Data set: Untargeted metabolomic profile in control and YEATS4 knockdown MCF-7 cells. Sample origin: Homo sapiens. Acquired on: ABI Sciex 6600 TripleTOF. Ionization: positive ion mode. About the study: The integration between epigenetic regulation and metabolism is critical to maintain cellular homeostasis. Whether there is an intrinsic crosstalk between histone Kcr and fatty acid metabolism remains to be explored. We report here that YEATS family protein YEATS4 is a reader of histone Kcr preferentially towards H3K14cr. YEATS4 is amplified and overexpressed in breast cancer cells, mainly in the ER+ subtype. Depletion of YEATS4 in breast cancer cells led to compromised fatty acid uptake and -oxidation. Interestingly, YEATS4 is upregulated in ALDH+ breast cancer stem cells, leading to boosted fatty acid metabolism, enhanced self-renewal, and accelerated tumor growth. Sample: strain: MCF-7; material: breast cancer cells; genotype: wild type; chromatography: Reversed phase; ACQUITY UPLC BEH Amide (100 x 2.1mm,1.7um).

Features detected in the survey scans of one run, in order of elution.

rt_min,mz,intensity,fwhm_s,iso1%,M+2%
0.34,668.102,3.2e3,1,49,18
0.34,666.087,1.4e3,1,-,-
0.34,667.093,1.2e3,1,-,-
0.35,473.976,8.9e3,3,4,-
0.35,696.956,2.5e3,2,-,-
0.36,694.168,1.2e4,3,-,-
0.36,491.312,6.0e3,3,-,-
0.41,347.363,5.6e3,2,-,-
0.41,495.343,4.9e3,2,-,-
0.41,416.323,3.1e3,2,-,-
0.41,151.115,1.5e3,3,-,-
0.42,363.358,7.7e3,4,-,-
0.42,488.392,4.3e3,2,-,-
0.42,216.006,3.5e3,2,-,-
0.42,74.069,2.7e3,6,-,-
0.42,394.406,2.2e3,2,-,-
0.42,421.280,2.2e3,2,-,-
0.42,110.073,1.2e3,3,-,-
0.43,380.388,1.2e4,2,-,-
0.43,265.039,1.1e4,6,4,-
0.43,452.457,4.8e3,2,-,-
0.43,224.006,3.5e3,6,-,-
0.43,317.194,3.0e3,3,-,-
0.43,225.215,1.8e3,3,-,-
0.43,111.069,1.3e3,6,-,-
0.43,241.034,1.2e3,6,-,-
0.45,424.421,1.2e4,3,24,-
0.45,123.070,1.2e4,6,-,-
0.45,367.386,1.0e4,3,28,-
0.45,536.239,7.4e3,6,41,28
0.45,504.390,5.8e3,4,-,-
0.45,335.234,5.3e3,3,17,-
0.45,100.088,3.5e3,6,-,-
0.45,474.021,2.7e3,6,-,-
0.45,88.086,2.0e3,6,-,-
0.45,83.020,1.9e3,6,-,-
0.45,588.528,1.7e3,2,-,-
0.45,327.052,1.7e3,6,-,-
0.45,329.049,1.7e3,6,-,-
0.45,158.174,1.3e3,6,-,-
